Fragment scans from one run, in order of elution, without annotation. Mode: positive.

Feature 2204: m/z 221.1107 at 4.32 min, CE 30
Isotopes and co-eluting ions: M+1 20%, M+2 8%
76.8755  7
81.0410  7
97.0299  9
113.0238  43
161.0446  26
182.1518  9
221.1110  100

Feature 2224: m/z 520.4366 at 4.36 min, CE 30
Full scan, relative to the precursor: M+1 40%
62.0041  17
102.1283  100
130.1595  48
269.0945  16

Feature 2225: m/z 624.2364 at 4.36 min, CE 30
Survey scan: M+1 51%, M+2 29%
91.9731  20
131.9010  28
157.0615  24
162.8880  26
167.0559  35
206.0195  29
225.0434  32
239.0947  100
299.0636  41

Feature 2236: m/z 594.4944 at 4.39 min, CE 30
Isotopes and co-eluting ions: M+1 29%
55.9158  83
70.9887  75
348.9777  87
402.0085  83
405.8509  100

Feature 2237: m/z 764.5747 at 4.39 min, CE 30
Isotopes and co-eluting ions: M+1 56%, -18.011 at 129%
55.9627  14
83.0656  17
102.1283  100
339.0004  17
373.1541  18

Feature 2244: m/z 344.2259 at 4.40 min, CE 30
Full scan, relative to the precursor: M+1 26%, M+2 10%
68.0917  4
98.9769  4
216.8092  4
241.2360  12
280.0139  5
284.2946  100

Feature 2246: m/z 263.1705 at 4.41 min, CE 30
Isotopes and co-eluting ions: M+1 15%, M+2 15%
88.0099  8
101.0090  13
119.0194  89
125.1593  10
137.0298  31
139.9605  11
161.0419  30
161.0660  100
179.0770  49

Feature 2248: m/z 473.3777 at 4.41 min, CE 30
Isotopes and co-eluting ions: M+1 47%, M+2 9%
59.0614  20
88.1129  100
102.1282  15
212.8675  10

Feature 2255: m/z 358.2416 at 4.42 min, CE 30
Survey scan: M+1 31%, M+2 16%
53.3571  21
56.0898  25
56.5332  21
59.4950  19
76.3276  23
88.1131  27
91.5512  100
92.6789  24
117.2642  25
147.0519  25
150.1076  25
324.5625  30

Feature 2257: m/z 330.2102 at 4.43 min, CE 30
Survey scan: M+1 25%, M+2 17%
55.2955  26
56.9848  26
66.8029  28
86.3653  29
90.4101  30
91.5536  100
100.4045  33
104.7535  31
132.6476  30
135.2684  32
170.7735  30

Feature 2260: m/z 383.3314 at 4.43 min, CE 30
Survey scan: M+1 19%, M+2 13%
50.9765  28
71.9702  24
90.1072  26
308.3044  38
383.3300  100

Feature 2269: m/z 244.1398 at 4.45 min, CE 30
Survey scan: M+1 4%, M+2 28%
76.0965  9
88.1171  11
101.0090  17
116.8798  10
118.8332  11
119.0195  100
137.0300  35
142.0352  48
160.0457  10
161.0662  57
179.0767  58

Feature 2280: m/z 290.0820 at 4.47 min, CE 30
89.9687  11
120.0144  11
187.9770  20
205.9881  100
225.9835  12
246.0201  13
260.2110  12

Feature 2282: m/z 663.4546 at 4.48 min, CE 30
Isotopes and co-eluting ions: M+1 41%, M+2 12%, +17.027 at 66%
53.1477  72
60.4281  74
67.3816  79
115.6646  94
118.0795  92
156.5842  90
189.6118  100
271.6660  79
298.1941  90
371.4023  93

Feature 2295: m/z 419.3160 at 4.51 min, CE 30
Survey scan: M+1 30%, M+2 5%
57.0710  53
71.0865  100
85.1020  57
149.0236  64

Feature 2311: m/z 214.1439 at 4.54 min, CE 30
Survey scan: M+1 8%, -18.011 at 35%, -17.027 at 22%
110.0969  41
156.1022  76
168.1384  29
214.1433  100

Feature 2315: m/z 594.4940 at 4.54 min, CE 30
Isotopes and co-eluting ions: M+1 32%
58.9895  53
89.0606  100
131.1717  51
219.8856  59
415.7278  60
574.9333  62

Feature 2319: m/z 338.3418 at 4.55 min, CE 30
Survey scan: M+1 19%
55.0551  38
57.0708  72
65.0812  34
69.9230  39
70.8908  50
82.9214  36
83.0862  84
95.0864  52
256.2645  74
303.3020  54
338.3414  100

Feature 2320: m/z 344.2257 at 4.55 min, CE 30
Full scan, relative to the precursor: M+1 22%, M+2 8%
50.1818  4
58.9646  4
77.7833  5
91.5555  21
143.7446  5
241.2357  12
244.5943  6
284.2950  100

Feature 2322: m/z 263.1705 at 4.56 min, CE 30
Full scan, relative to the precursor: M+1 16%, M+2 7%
101.0085  10
101.9497  9
119.0193  100
132.1389  10
137.0296  32
156.1016  12
161.0397  21
161.0663  86
178.9981  10
179.0762  53
195.9130  9

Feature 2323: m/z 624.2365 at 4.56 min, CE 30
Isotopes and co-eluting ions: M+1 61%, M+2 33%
54.0263  35
84.0375  38
180.0863  47
180.1686  50
239.0950  100
299.0607  60
344.2992  46

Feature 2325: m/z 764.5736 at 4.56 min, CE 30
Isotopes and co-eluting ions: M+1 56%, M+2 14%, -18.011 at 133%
73.9574  21
102.1285  100
296.8889  21
639.6752  23

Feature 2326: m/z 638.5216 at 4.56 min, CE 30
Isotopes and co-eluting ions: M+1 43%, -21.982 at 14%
60.9667  41
88.1125  52
89.0604  100
354.2578  54
412.0231  57
439.1091  55
458.3239  47
608.6147  59

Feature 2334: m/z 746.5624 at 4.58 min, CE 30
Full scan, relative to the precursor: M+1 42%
71.9912  82
89.0603  89
334.3481  90
411.3171  85
422.6630  88
511.1245  100

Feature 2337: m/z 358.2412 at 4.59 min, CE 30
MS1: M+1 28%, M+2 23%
54.5849  78
96.5772  100
125.6795  97
193.5347  100

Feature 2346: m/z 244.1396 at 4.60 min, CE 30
81.9987  13
101.0087  21
119.0193  100
137.0295  39
142.0351  50
143.0560  15
160.0459  35
161.0659  75
169.0858  14
179.0768  63
184.0812  16

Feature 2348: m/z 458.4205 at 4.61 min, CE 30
59.0613  80
88.1128  100
353.4297  19
408.7342  19

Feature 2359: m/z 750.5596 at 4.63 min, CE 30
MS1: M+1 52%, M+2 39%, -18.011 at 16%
88.1129  100
100.1117  17
105.8890  19
213.0611  21
220.0889  23
236.8706  23
379.2137  23
638.8229  22
706.7905  23

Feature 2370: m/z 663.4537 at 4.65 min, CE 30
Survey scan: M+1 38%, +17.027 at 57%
219.2129  52
383.6556  53
495.2659  100
585.2131  69

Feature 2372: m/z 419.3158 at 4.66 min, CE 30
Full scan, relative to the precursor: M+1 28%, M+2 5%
57.0710  44
71.0865  100
85.1020  59
149.0236  58

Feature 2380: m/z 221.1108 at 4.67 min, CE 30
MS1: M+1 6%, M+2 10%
81.0170  7
113.0238  44
161.0447  30
173.9282  8
221.1106  100

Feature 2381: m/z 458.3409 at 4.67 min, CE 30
59.0613  40
88.1130  100
114.0721  15
124.1683  13

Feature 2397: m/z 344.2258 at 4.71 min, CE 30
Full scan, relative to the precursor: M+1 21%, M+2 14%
83.0797  6
89.0597  6
106.8547  6
122.9731  8
134.9034  6
172.1702  6
176.8288  6
241.2354  18
284.2946  100

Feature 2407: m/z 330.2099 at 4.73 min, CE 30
52.7378  44
55.6092  49
58.4774  58
89.1524  58
91.4324  52
91.5507  72
91.5554  100
114.8266  56
230.3121  61

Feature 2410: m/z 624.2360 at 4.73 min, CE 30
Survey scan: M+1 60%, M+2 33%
77.0389  21
89.9602  25
167.0547  40
225.0433  47
239.0954  100
476.1033  37

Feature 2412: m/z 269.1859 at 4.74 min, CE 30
62.9727  11
66.9064  11
86.9630  13
104.9929  100
149.0232  23
187.1252  12
223.1809  53
263.9759  14
269.1859  84

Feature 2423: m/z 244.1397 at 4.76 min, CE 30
85.9167  4
95.9572  4
101.0088  23
119.0194  100
124.0244  5
137.0296  42
142.0351  67
142.1365  5
143.0561  4
160.0453  22
161.0411  7
161.0660  86
179.0766  60
211.2352  5
226.1809  5

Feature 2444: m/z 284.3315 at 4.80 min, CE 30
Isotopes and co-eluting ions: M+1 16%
58.7035  4
59.3200  4
62.2892  4
63.3354  4
73.3644  4
74.0566  4
91.5542  13
98.6427  5
115.4796  5
139.7891  4
284.3313  100

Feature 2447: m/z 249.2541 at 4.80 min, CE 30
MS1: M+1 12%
53.1661  7
54.6228  6
62.1231  6
70.8252  7
91.5548  8
118.1231  27
132.1386  100

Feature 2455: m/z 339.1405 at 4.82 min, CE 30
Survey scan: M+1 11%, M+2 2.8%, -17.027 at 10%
57.5418  12
73.1944  17
91.4393  15
91.5536  46
134.1954  15
142.6478  15
155.3466  16
160.0606  73
176.5503  18
177.0875  100
178.3401  18
339.1406  24

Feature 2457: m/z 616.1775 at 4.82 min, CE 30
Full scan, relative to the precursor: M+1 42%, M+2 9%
62.9186  75
73.9651  69
326.1018  85
544.6949  100

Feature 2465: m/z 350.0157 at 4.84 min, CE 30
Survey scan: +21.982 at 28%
55.0424  23
84.0622  20
181.8725  24
190.0151  30
190.0517  100
298.3510  23
306.0271  29

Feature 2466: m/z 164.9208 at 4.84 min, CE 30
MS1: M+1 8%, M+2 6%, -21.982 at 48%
57.8908  39
142.0343  62
158.0098  58
164.9203  100

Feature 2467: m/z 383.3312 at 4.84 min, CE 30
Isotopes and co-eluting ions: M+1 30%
75.0694  19
76.9826  20
201.1660  20
201.7813  21
218.8123  26
383.3304  100

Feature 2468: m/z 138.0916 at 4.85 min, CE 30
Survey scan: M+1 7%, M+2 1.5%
51.0450  1
138.0915  100

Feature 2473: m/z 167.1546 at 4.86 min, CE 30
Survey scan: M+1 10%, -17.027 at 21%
81.9163  2
82.8784  2
88.9537  3
107.0863  3
109.1155  3
149.0240  5
167.1544  100

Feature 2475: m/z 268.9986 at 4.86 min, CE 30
54.9352  9
71.8824  10
104.9929  100
108.0581  12
197.7693  11
213.7744  9
223.1806  36

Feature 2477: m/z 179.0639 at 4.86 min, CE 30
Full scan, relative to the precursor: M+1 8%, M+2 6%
61.4053  9
63.5977  9
65.4911  9
91.5553  12
94.0308  10
140.4342  11
179.0636  100

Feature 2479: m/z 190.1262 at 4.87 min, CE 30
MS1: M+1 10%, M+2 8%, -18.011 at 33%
52.2047  14
79.1385  18
79.3377  14
91.5518  21
107.0482  14
121.1745  20
183.8305  16
190.1260  100

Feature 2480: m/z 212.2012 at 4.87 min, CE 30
57.0172  41
72.9104  39
84.0813  48
86.0970  80
152.1429  41
154.0445  76
212.2004  100

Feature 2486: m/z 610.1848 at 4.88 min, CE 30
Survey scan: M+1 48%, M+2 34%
56.8936  49
67.9114  64
152.0824  67
174.0739  67
175.8167  73
261.2348  77
414.8602  81
450.0751  84
577.3548  100

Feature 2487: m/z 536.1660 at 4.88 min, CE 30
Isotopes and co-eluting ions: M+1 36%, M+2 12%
123.1501  42
268.8351  40
299.0608  100
305.7494  43
391.3762  49
453.5282  52
460.5280  40

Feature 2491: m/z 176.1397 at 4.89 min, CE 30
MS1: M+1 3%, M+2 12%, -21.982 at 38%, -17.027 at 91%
52.6993  27
58.5988  32
79.1530  33
118.0867  100
136.3576  39
160.2235  39
176.1433  61

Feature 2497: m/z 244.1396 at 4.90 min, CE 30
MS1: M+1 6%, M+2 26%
61.0542  9
101.0090  17
119.0195  100
126.0878  8
137.0295  33
142.0351  60
160.0453  20
161.0658  59
179.0766  44
189.7767  10

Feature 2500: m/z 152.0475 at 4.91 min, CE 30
58.0661  10
59.0742  23
112.9232  4
124.0759  9
152.0474  100

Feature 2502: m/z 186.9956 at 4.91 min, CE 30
69.0827  21
88.0222  100
92.8806  23
104.9926  80
148.0136  22
174.8878  28
175.9048  23

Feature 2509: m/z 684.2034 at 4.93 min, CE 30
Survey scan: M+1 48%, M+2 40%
175.9622  91
229.7549  90
456.7744  89
499.2704  100

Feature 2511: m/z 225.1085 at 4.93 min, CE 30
63.9742  11
101.0090  14
119.0194  53
137.0298  23
142.0354  100
160.0456  30
161.0659  26
179.0762  19

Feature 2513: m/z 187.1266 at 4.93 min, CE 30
88.0223  100
91.5514  32
104.9929  60
116.5035  28
187.1258  52

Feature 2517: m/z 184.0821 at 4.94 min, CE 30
55.0860  75
65.0480  85
74.0182  83
143.0199  100

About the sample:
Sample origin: Homo sapiens
MS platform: Thermo Q Exactive Orbitrap
Method: reversed-phase C18, positive mode
Clinical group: MSUD after liver transplant
Material: whole blood
Extract: methanol
This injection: sample source: Whole blood; disease state: Pool of MSUD with transplant
Title: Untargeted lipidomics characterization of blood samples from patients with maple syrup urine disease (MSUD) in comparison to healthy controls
